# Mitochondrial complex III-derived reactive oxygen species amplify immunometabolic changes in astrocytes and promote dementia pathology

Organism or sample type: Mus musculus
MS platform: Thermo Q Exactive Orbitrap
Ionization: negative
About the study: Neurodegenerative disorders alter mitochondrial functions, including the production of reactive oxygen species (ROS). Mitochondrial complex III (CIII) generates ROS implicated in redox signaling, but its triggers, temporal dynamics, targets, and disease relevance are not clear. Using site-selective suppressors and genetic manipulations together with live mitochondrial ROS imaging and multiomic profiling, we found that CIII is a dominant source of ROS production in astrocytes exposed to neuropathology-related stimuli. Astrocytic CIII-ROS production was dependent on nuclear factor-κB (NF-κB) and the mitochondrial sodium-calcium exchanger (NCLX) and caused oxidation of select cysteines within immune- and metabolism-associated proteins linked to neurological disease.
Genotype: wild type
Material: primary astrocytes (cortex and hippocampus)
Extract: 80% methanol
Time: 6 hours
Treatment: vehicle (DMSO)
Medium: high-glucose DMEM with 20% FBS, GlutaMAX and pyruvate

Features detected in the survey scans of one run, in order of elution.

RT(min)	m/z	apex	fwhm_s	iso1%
12.70	534.804	2.1e5	32	-
12.70	100.004	1.5e5	405	-
12.70	171.103	8.3e4	301	-
12.70	215.033	6.0e4	4	-
12.70	155.021	5.6e4	15	-
12.70	490.880	5.1e4	7	-
12.70	182.046	4.8e4	12	-
12.72	387.092	2.2e5	12	-
12.72	152.035	8.0e4	294	-
12.72	454.976	7.5e4	20	-
12.72	131.071	6.8e4	37	-
12.72	154.051	6.5e4	294	-
12.72	140.994	6.3e4	299	-
12.72	167.046	6.2e4	7	-
12.72	149.024	5.4e4	12	-
12.72	262.093	5.3e4	12	-
12.72	155.010	5.2e4	9	-
12.74	279.566	1.6e5	15	-
12.74	198.893	1.5e5	32	-
12.74	156.001	8.1e4	292	-
12.74	495.866	7.6e4	19	-
12.74	138.031	7.3e4	33	-
12.74	612.800	6.8e4	19	-
12.74	170.046	6.2e4	12	-
12.74	804.783	5.5e4	22	-
12.74	271.104	5.1e4	9	-
12.74	806.752	4.7e4	12	-
12.74	149.061	4.3e4	11	-
12.76	560.139	2.0e5	16	20
12.76	432.856	1.0e5	23	-
12.76	112.004	1.0e5	266	-
12.76	116.983	6.4e4	18	-
12.76	308.058	5.9e4	23	-
12.76	177.078	5.9e4	41	-
12.76	294.871	5.5e4	22	-
12.76	227.015	4.9e4	22	-
12.76	179.035	4.9e4	10	-
12.76	121.040	4.6e4	12	-
12.76	151.061	4.0e4	5	-
12.76	364.944	3.9e4	11	-
12.78	143.108	1.1e5	298	-
12.78	706.809	7.7e4	26	-
12.78	339.036	6.1e4	15	-
12.78	153.019	4.6e4	19	-
12.78	159.965	4.5e4	20	-
12.80	117.056	1.1e5	293	-
12.80	145.008	9.1e4	10	-
12.80	100.040	4.8e4	24	-
12.80	322.114	4.1e4	14	-
12.80	169.062	3.7e4	298	-
12.80	155.035	3.6e4	12	-
12.80	241.217	3.4e4	7	-
12.82	241.059	2.6e5	22	-
12.82	261.001	2.1e5	15	-
12.82	172.025	1.9e5	16	-
12.82	608.836	1.4e5	25	-
12.82	428.855	9.6e4	28	-
12.82	94.030	9.0e4	296	-
12.82	114.002	4.5e4	301	-
12.82	141.056	4.3e4	21	-
12.82	97.029	4.0e4	39	-
12.82	150.019	4.0e4	21	-
12.82	149.035	3.7e4	31	-
12.84	193.953	2.4e5	27	-
12.84	103.004	1.5e5	16	-
12.84	207.014	1.3e5	14	-
12.84	124.007	7.8e4	30	-
12.84	197.012	5.5e4	11	-
12.84	173.082	5.1e4	22	-
12.84	99.045	5.1e4	25	-
12.84	150.002	4.2e4	20	-
12.84	166.014	4.1e4	30	-
12.84	168.043	4.0e4	21	-
12.84	199.007	3.4e4	7	-
12.86	178.884	3.3e5	39	-
12.86	134.017	2.9e5	4	-
12.86	194.901	2.2e5	36	-
12.86	137.940	2.0e5	25	-
12.86	95.976	1.6e5	21	-
12.86	284.947	6.3e4	10	-
12.86	611.798	5.8e4	12	-
12.86	179.884	4.9e4	20	-
12.86	173.009	4.6e4	20	-
12.86	826.761	4.4e4	15	-
12.86	180.030	3.6e4	12	-
12.88	268.988	1.3e5	11	-
12.88	145.009	1.0e5	6	-
12.88	137.987	1.0e5	28	-
12.88	151.040	7.8e4	290	-
12.88	185.082	7.7e4	294	-
12.88	538.818	6.7e4	12	-
12.88	166.018	5.9e4	12	-
12.88	267.991	4.4e4	11	-
12.88	730.754	4.4e4	12	-
12.88	178.051	4.2e4	19	-
12.90	387.010	2.1e5	14	-
12.90	210.007	1.5e5	14	-
12.90	283.264	8.4e4	294	-
12.90	391.020	6.7e4	26	-
12.90	170.997	6.7e4	58	-
